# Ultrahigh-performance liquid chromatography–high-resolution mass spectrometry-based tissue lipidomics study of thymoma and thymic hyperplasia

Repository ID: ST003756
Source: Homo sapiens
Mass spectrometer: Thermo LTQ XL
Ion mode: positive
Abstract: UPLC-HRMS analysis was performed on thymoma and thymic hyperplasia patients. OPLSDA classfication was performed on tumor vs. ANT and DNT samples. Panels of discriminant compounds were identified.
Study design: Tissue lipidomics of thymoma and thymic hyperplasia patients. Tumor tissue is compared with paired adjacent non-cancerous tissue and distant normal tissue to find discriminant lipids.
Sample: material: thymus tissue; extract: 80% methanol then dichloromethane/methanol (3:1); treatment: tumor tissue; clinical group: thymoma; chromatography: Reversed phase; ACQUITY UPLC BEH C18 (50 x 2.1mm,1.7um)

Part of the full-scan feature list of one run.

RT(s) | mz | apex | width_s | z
625 | 760.558 | 2.2e4 | 14 | -
625 | 787.579 | 2.0e4 | 11 | -
625 | 338.334 | 1.9e4 | 4 | -
625 | 786.555 | 1.6e4 | 15 | -
626 | 752.507 | 2.3e4 | 3 | -
626 | 384.356 | 1.8e4 | 21 | -
627 | 782.568 | 5.7e4 | 17 | 1
627 | 812.592 | 2.7e4 | 14 | -
627 | 909.624 | 1.2e4 | 23 | -
628 | 615.495 | 4.8e4 | 13 | 1
628 | 184.073 | 2.1e4 | 20 | -
628 | 841.576 | 2.0e4 | 25 | -
628 | 339.345 | 1.8e4 | 21 | -
629 | 732.609 | 3.1e4 | 16 | -
629 | 746.629 | 1.4e4 | 14 | -
629 | 422.303 | 2.9e4 | 22 | 1
629 | 753.525 | 2.4e4 | 7 | -
629 | 228.196 | 2.4e4 | 23 | -
629 | 384.334 | 2.2e4 | 5 | -
629 | 384.338 | 2.0e4 | 7 | -
630 | 786.576 | 3.8e4 | 14 | -
630 | 384.360 | 2.1e4 | 16 | -
630 | 760.621 | 2.0e4 | 10 | 1
630 | 734.549 | 1.7e4 | 6 | -
630 | 735.608 | 1.4e4 | 17 | -
630 | 752.644 | 1.2e4 | 14 | -
631 | 657.485 | 8.9e4 | 12 | 1
631 | 641.511 | 4.9e4 | 13 | 1
631 | 788.631 | 2.3e4 | 6 | -
632 | 406.329 | 7.9e4 | 15 | -
632 | 167.013 | 6.3e4 | 31 | -
632 | 812.543 | 3.7e4 | 31 | -
632 | 174.160 | 3.5e4 | 21 | -
632 | 189.102 | 2.9e4 | 21 | -
632 | 874.667 | 2.0e4 | 11 | 1
632 | 809.585 | 1.4e4 | 28 | -
633 | 338.342 | 8.9e4 | 24 | -
633 | 804.588 | 2.5e4 | 14 | 1
634 | 664.587 | 3.2e4 | 13 | -
634 | 774.563 | 3.0e4 | 19 | -
635 | 704.561 | 2.5e4 | 13 | -
635 | 734.605 | 2.4e4 | 17 | -
635 | 382.331 | 2.0e4 | 28 | -
635 | 769.576 | 1.4e4 | 12 | -
635 | 778.595 | 1.4e4 | 12 | -
636 | 838.558 | 2.0e4 | 23 | 1
636 | 642.545 | 1.3e4 | 14 | -
636 | 752.482 | 1.3e4 | 7 | -
637 | 760.564 | 1.6e4 | 10 | -
637 | 384.339 | 1.6e4 | 6 | -
637 | 407.332 | 1.5e4 | 17 | -
638 | 797.641 | 2.6e4 | 12 | -
638 | 705.564 | 1.3e4 | 19 | -
639 | 732.591 | 8.0e4 | 14 | -
639 | 775.565 | 1.6e4 | 21 | -
639 | 611.608 | 1.5e4 | 10 | -
639 | 767.686 | 1.4e4 | 18 | -
639 | 549.541 | 1.2e4 | 13 | -
639 | 588.531 | 1.7e4 | 11 | 1
640 | 762.561 | 4.3e4 | 13 | -
640 | 752.592 | 3.5e4 | 9 | -
640 | 791.579 | 2.0e4 | 7 | -
641 | 786.672 | 2.8e4 | 6 | -
641 | 789.552 | 2.1e4 | 7 | -
641 | 756.583 | 1.5e4 | 13 | -
641 | 735.550 | 1.4e4 | 8 | -
641 | 796.599 | 1.3e4 | 5 | -
642 | 762.537 | 2.3e4 | 14 | -
642 | 548.540 | 2.3e4 | 11 | -
642 | 813.545 | 1.8e4 | 48 | -
643 | 814.612 | 2.6e4 | 5 | -
643 | 762.695 | 1.6e4 | 11 | -
643 | 800.631 | 1.3e4 | 6 | -
644 | 762.637 | 8.3e4 | 14 | 1
644 | 752.592 | 4.2e4 | 15 | -
644 | 752.540 | 4.0e4 | 25 | 1
644 | 763.580 | 3.9e4 | 15 | -
644 | 780.593 | 3.3e4 | 14 | 1
644 | 796.638 | 2.7e4 | 12 | -
644 | 762.681 | 2.3e4 | 14 | 1
644 | 786.577 | 2.1e4 | 14 | -
644 | 785.596 | 1.7e4 | 7 | -
644 | 800.554 | 1.5e4 | 15 | -
645 | 190.653 | 1.8e4 | 16 | -
645 | 804.573 | 1.6e4 | 16 | -
645 | 788.331 | 1.5e4 | 4 | -
646 | 755.581 | 4.8e4 | 15 | -
646 | 198.084 | 3.5e4 | 4 | -
646 | 758.606 | 2.8e4 | 16 | -
646 | 768.573 | 2.3e4 | 4 | -
646 | 789.737 | 2.2e4 | 28 | -
646 | 629.522 | 1.3e4 | 9 | -
646 | 763.673 | 1.3e4 | 12 | -
647 | 788.571 | 1.1e5 | 29 | 1
647 | 199.961 | 3.0e4 | 27 | -
648 | 762.577 | 8.0e4 | 13 | -
648 | 754.587 | 2.7e4 | 17 | -
648 | 826.629 | 2.6e4 | 15 | 1
648 | 788.808 | 2.5e4 | 5 | -
648 | 770.591 | 1.5e4 | 8 | -
648 | 762.543 | 2.6e4 | 13 | -
648 | 762.657 | 2.6e4 | 16 | 1
648 | 762.665 | 2.3e4 | 13 | 1
649 | 789.666 | 9.2e4 | 7 | -
649 | 199.963 | 3.2e4 | 11 | -
649 | 763.649 | 2.6e4 | 12 | -
649 | 752.516 | 1.5e4 | 8 | -
649 | 789.462 | 1.4e4 | 5 | -
649 | 789.825 | 1.4e4 | 26 | -
649 | 686.202 | 1.2e4 | 17 | -
650 | 789.583 | 1.0e5 | 12 | -
650 | 730.566 | 9.8e4 | 13 | 1
650 | 788.499 | 4.2e4 | 32 | 1
650 | 662.572 | 3.2e4 | 7 | -
650 | 846.599 | 1.6e4 | 14 | -
650 | 799.607 | 1.6e4 | 23 | -
650 | 966.274 | 1.5e4 | 6 | -
650 | 792.335 | 1.2e4 | 12 | -
650 | 788.152 | 1.2e4 | 8 | 1
651 | 864.646 | 1.2e5 | 18 | 1
651 | 789.658 | 1.1e5 | 22 | -
651 | 788.472 | 3.6e4 | 21 | 1
651 | 842.589 | 2.6e4 | 21 | -
651 | 790.598 | 2.6e4 | 16 | -
651 | 814.668 | 2.4e4 | 7 | -
651 | 788.798 | 2.3e4 | 12 | 2
651 | 273.494 | 2.1e4 | 30 | -
651 | 732.608 | 1.8e4 | 29 | -
651 | 762.502 | 1.8e4 | 11 | -
651 | 788.969 | 1.6e4 | 13 | 3
651 | 763.546 | 1.5e4 | 14 | -
651 | 786.634 | 1.3e4 | 15 | -
651 | 788.248 | 1.3e4 | 17 | -
651 | 788.870 | 1.2e4 | 18 | 2
652 | 788.356 | 2.1e4 | 21 | 1
653 | 198.086 | 4.5e4 | 21 | -
653 | 788.380 | 1.8e4 | 29 | -
653 | 790.514 | 1.3e4 | 25 | 1
653 | 788.201 | 1.2e4 | 7 | -
653 | 789.063 | 1.2e4 | 16 | -
654 | 753.595 | 1.9e4 | 12 | -
654 | 753.533 | 1.8e4 | 10 | -
654 | 799.838 | 1.7e4 | 20 | -
654 | 759.662 | 1.7e4 | 12 | -
654 | 734.548 | 1.7e4 | 17 | -
654 | 814.596 | 1.6e4 | 10 | -
654 | 790.875 | 1.4e4 | 10 | -
654 | 789.817 | 1.3e4 | 12 | -
654 | 788.216 | 1.3e4 | 19 | -
655 | 789.541 | 4.1e4 | 9 | -
655 | 820.582 | 2.4e4 | 10 | -
655 | 788.303 | 2.0e4 | 20 | 1
655 | 788.366 | 1.9e4 | 26 | 1
655 | 789.940 | 1.6e4 | 8 | -
655 | 966.256 | 1.6e4 | 7 | -
655 | 789.115 | 1.3e4 | 17 | -
655 | 792.644 | 1.3e4 | 15 | -
656 | 197.157 | 5.4e4 | 30 | -
656 | 197.407 | 2.7e4 | 28 | -
656 | 788.329 | 2.2e4 | 5 | 1
656 | 789.755 | 2.0e4 | 22 | -
656 | 788.919 | 1.9e4 | 17 | -
656 | 791.195 | 1.8e4 | 26 | -
656 | 866.653 | 1.7e4 | 21 | -
656 | 788.997 | 1.6e4 | 9 | 3
656 | 788.115 | 1.5e4 | 15 | 3
656 | 788.278 | 1.5e4 | 12 | -
656 | 413.785 | 1.4e4 | 20 | -
656 | 789.007 | 1.3e4 | 15 | -
656 | 789.283 | 1.3e4 | 12 | 2
656 | 789.132 | 1.3e4 | 5 | -
656 | 788.948 | 2.3e4 | 19 | 2
656 | 788.290 | 1.9e4 | 20 | 2
656 | 788.314 | 1.7e4 | 20 | 1
656 | 822.599 | 1.6e4 | 12 | 1
656 | 872.566 | 1.5e4 | 17 | -
656 | 799.591 | 1.4e4 | 16 | -
656 | 788.268 | 1.4e4 | 19 | -
656 | 800.106 | 1.4e4 | 16 | -
656 | 752.523 | 1.4e4 | 5 | -
656 | 789.268 | 1.4e4 | 10 | 2
656 | 789.846 | 1.3e4 | 5 | -
656 | 788.979 | 1.2e4 | 22 | 3
657 | 811.624 | 4.4e4 | 4 | -
657 | 791.577 | 2.9e4 | 7 | -
657 | 788.463 | 2.7e4 | 31 | 3
657 | 788.343 | 2.1e4 | 22 | 2
657 | 197.282 | 2.1e4 | 19 | -
657 | 788.888 | 2.0e4 | 20 | 1
657 | 788.960 | 1.3e4 | 18 | 3
658 | 788.514 | 6.7e4 | 15 | 1
658 | 792.625 | 5.3e4 | 27 | -
658 | 826.570 | 5.1e4 | 27 | -
658 | 788.455 | 3.8e4 | 19 | 3
658 | 788.778 | 3.7e4 | 16 | 1
658 | 789.514 | 3.2e4 | 12 | -
658 | 199.966 | 2.9e4 | 6 | -
658 | 429.449 | 1.8e4 | 9 | -
658 | 789.795 | 1.7e4 | 9 | -
658 | 788.254 | 1.3e4 | 7 | -
658 | 856.590 | 1.3e4 | 6 | -
658 | 789.176 | 1.3e4 | 9 | 3
658 | 789.030 | 1.2e4 | 12 | -
659 | 788.676 | 9.1e4 | 20 | 1
659 | 788.703 | 7.0e4 | 20 | 1
659 | 788.725 | 6.4e4 | 25 | 1
659 | 788.525 | 5.5e4 | 25 | 1
659 | 788.530 | 4.9e4 | 19 | 1
659 | 198.088 | 4.4e4 | 12 | -
659 | 788.405 | 2.3e4 | 24 | 2
659 | 788.835 | 2.1e4 | 20 | 1
659 | 753.585 | 1.9e4 | 13 | -
660 | 788.547 | 9.0e4 | 19 | 1
660 | 788.713 | 6.0e4 | 20 | 1
660 | 788.728 | 5.0e4 | 12 | 1
660 | 788.490 | 3.9e4 | 25 | 1
660 | 788.414 | 2.4e4 | 33 | 3
660 | 788.855 | 1.9e4 | 23 | 1
660 | 593.569 | 1.8e4 | 18 | -
660 | 789.489 | 1.6e4 | 22 | -
660 | 788.199 | 1.2e4 | 9 | -
661 | 788.692 | 1.1e5 | 20 | 1
661 | 788.433 | 3.0e4 | 20 | 3
661 | 788.802 | 2.8e4 | 13 | 2
661 | 788.822 | 2.5e4 | 16 | -
661 | 812.697 | 1.8e4 | 18 | -
661 | 811.741 | 1.4e4 | 12 | -
661 | 788.227 | 1.4e4 | 18 | -
661 | 789.013 | 1.3e4 | 14 | -
662 | 788.572 | 1.2e5 | 15 | -
662 | 791.643 | 3.9e4 | 25 | -
662 | 788.760 | 3.5e4 | 21 | 1
662 | 788.792 | 2.7e4 | 11 | 2
662 | 752.597 | 1.9e4 | 9 | -
662 | 789.856 | 1.3e4 | 17 | -
663 | 788.685 | 1.1e5 | 19 | 1
663 | 789.564 | 5.5e4 | 9 | -
663 | 789.689 | 5.4e4 | 19 | -
663 | 592.566 | 4.5e4 | 20 | -
663 | 788.480 | 4.1e4 | 16 | 1
663 | 788.371 | 2.3e4 | 16 | 2
663 | 827.573 | 2.0e4 | 32 | 1
663 | 429.437 | 1.9e4 | 12 | -
663 | 788.329 | 1.4e4 | 9 | -
664 | 618.581 | 6.3e4 | 17 | -
664 | 788.507 | 5.1e4 | 26 | -
664 | 796.605 | 3.4e4 | 9 | -
664 | 1171.955 | 2.3e4 | 12 | -
664 | 833.649 | 1.7e4 | 15 | -
664 | 759.574 | 1.4e4 | 30 | -
664 | 788.740 | 3.3e4 | 30 | 1
665 | 788.823 | 2.2e4 | 18 | -
665 | 788.347 | 1.8e4 | 11 | -
665 | 790.697 | 1.8e4 | 24 | -
665 | 799.832 | 1.5e4 | 19 | -
665 | 787.675 | 1.3e4 | 14 | -
666 | 798.635 | 1.1e5 | 19 | 1
666 | 198.086 | 4.2e4 | 13 | -
666 | 787.660 | 3.1e4 | 26 | -
666 | 619.585 | 2.8e4 | 17 | 1
666 | 788.811 | 2.4e4 | 26 | 1
666 | 716.559 | 2.2e4 | 18 | -
666 | 804.588 | 1.3e4 | 27 | -
667 | 734.605 | 3.9e4 | 19 | 1
668 | 970.717 | 1.7e4 | 13 | 1
668 | 1172.959 | 1.7e4 | 25 | -
669 | 102.091 | 6.1e4 | 96 | -
670 | 198.087 | 3.4e4 | 4 | -
670 | 663.575 | 2.8e4 | 14 | -
670 | 814.594 | 2.2e4 | 10 | 1
670 | 767.579 | 1.9e4 | 31 | -
670 | 644.561 | 1.7e4 | 13 | -
671 | 199.959 | 2.4e4 | 7 | -
671 | 811.639 | 1.8e4 | 7 | -
671 | 752.594 | 1.6e4 | 5 | -
671 | 883.609 | 1.5e4 | 11 | -
671 | 815.582 | 1.4e4 | 12 | -
671 | 891.664 | 1.2e4 | 15 | -
672 | 644.597 | 5.6e4 | 13 | 1
673 | 251.144 | 1.4e4 | 14 | -
673 | 905.602 | 1.3e4 | 10 | -
674 | 662.571 | 5.2e4 | 18 | -
674 | 814.597 | 4.9e4 | 15 | 1
674 | 752.584 | 1.6e4 | 6 | -
676 | 814.582 | 2.7e4 | 8 | -
676 | 890.660 | 2.1e4 | 14 | -
677 | 791.579 | 2.2e4 | 6 | -
677 | 786.629 | 1.2e4 | 9 | -
678 | 198.084 | 3.3e4 | 10 | -
678 | 199.964 | 2.0e4 | 5 | -
678 | 187.126 | 1.2e4 | 17 | -
679 | 792.564 | 4.8e4 | 67 | -
679 | 567.553 | 2.8e4 | 21 | -
679 | 199.962 | 2.2e4 | 13 | -
679 | 384.336 | 1.3e4 | 5 | -
679 | 203.661 | 1.3e4 | 21 | -
680 | 198.085 | 2.8e4 | 8 | -
682 | 815.673 | 2.1e4 | 18 | -
682 | 762.636 | 2.0e4 | 15 | 1
682 | 814.681 | 2.0e4 | 10 | -
682 | 815.594 | 1.4e4 | 8 | -
683 | 789.587 | 3.9e4 | 23 | -
683 | 842.652 | 2.6e4 | 30 | -
683 | 762.574 | 2.0e4 | 23 | 1
685 | 822.635 | 5.5e4 | 20 | -
685 | 198.087 | 2.8e4 | 8 | -
687 | 198.089 | 2.4e4 | 12 | -
688 | 823.638 | 2.8e4 | 19 | -
689 | 384.338 | 1.2e4 | 15 | -
690 | 788.562 | 4.1e4 | 16 | -
690 | 787.658 | 1.3e4 | 24 | -
692 | 816.658 | 1.6e4 | 6 | -
693 | 789.678 | 1.6e4 | 20 | -
693 | 815.611 | 1.4e4 | 8 | -
693 | 384.337 | 1.3e4 | 12 | -
694 | 788.594 | 1.1e5 | 14 | 1
694 | 789.673 | 1.8e4 | 18 | -
694 | 762.636 | 1.5e4 | 13 | -
694 | 762.578 | 1.4e4 | 8 | -
694 | 384.334 | 1.2e4 | 35 | -
694 | 790.657 | 1.2e4 | 25 | -
695 | 788.539 | 2.6e4 | 30 | 1
695 | 791.644 | 1.5e4 | 6 | -
695 | 786.581 | 1.2e4 | 9 | -
696 | 789.555 | 1.6e4 | 15 | -
696 | 770.554 | 1.2e4 | 9 | -
697 | 338.330 | 1.5e4 | 27 | -
699 | 198.087 | 2.3e4 | 5 | -
699 | 199.963 | 1.8e4 | 9 | -
699 | 788.489 | 1.8e4 | 24 | -
701 | 766.575 | 5.5e4 | 16 | 1
701 | 814.669 | 2.4e4 | 14 | -
702 | 716.559 | 4.5e4 | 16 | 1
702 | 580.566 | 2.6e4 | 18 | -
703 | 198.089 | 2.5e4 | 33 | -
703 | 777.620 | 2.3e4 | 20 | -
703 | 644.561 | 1.8e4 | 19 | 1
703 | 796.603 | 1.7e4 | 7 | -
704 | 788.585 | 6.9e4 | 13 | -
705 | 773.590 | 1.1e5 | 38 | 1
705 | 788.562 | 3.9e4 | 16 | -
705 | 788.667 | 3.1e4 | 9 | -
706 | 776.617 | 5.1e4 | 21 | -
706 | 754.559 | 2.2e4 | 38 | -
707 | 756.635 | 3.0e4 | 9 | 1
707 | 707.501 | 2.3e4 | 15 | 1
707 | 791.579 | 1.6e4 | 11 | -
707 | 790.583 | 1.5e4 | 18 | -
709 | 749.579 | 4.4e4 | 17 | 1
709 | 691.527 | 1.8e4 | 17 | -
710 | 198.086 | 2.2e4 | 6 | -
710 | 874.667 | 1.8e4 | 17 | -
710 | 688.576 | 1.5e4 | 15 | -
712 | 605.523 | 2.5e4 | 9 | -
712 | 747.621 | 1.3e4 | 15 | -
713 | 384.356 | 2.5e4 | 39 | -
713 | 605.512 | 1.9e4 | 6 | -
714 | 662.572 | 9.4e4 | 18 | 1
714 | 714.603 | 1.7e4 | 18 | -
715 | 199.963 | 1.4e4 | 6 | -
715 | 746.528 | 1.4e4 | 7 | -
715 | 605.530 | 1.2e4 | 22 | -
715 | 384.331 | 1.2e4 | 11 | -
715 | 808.665 | 3.6e4 | 17 | 1
715 | 384.336 | 2.3e4 | 19 | 1
715 | 814.598 | 1.9e4 | 18 | -
715 | 803.634 | 1.4e4 | 15 | -
716 | 606.533 | 1.3e4 | 8 | -
720 | 824.651 | 5.0e4 | 19 | 1
720 | 814.670 | 1.8e4 | 9 | -
720 | 198.091 | 1.6e4 | 7 | -
720 | 746.548 | 1.2e4 | 5 | -
722 | 689.590 | 1.4e4 | 20 | -
722 | 199.958 | 1.3e4 | 7 | -
723 | 788.676 | 1.2e4 | 8 | -
725 | 788.583 | 2.7e4 | 7 | -
725 | 688.588 | 2.5e4 | 20 | -
725 | 384.337 | 2.1e4 | 18 | -
726 | 830.604 | 2.2e4 | 13 | 1
726 | 846.611 | 1.7e4 | 20 | -
726 | 788.562 | 1.5e4 | 18 | -
729 | 767.687 | 3.6e4 | 49 | -
729 | 900.682 | 2.2e4 | 19 | -
730 | 748.611 | 1.5e4 | 19 | -
730 | 848.652 | 5.9e4 | 19 | 1
730 | 866.662 | 4.1e4 | 26 | -
734 | 804.589 | 4.4e4 | 15 | 1
735 | 813.684 | 5.9e4 | 15 | 1
735 | 798.601 | 5.4e4 | 17 | 1
735 | 646.576 | 4.3e4 | 14 | 1
735 | 867.665 | 2.1e4 | 28 | 1
736 | 768.690 | 1.7e4 | 44 | -
737 | 777.619 | 1.4e4 | 22 | -
737 | 763.218 | 1.2e4 | 11 | 1
738 | 580.566 | 1.7e4 | 16 | 1
738 | 833.700 | 1.3e4 | 18 | -
739 | 831.695 | 1.2e5 | 17 | -
739 | 198.083 | 1.6e4 | 7 | -
739 | 823.638 | 1.4e4 | 24 | -
741 | 804.637 | 1.7e4 | 25 | -
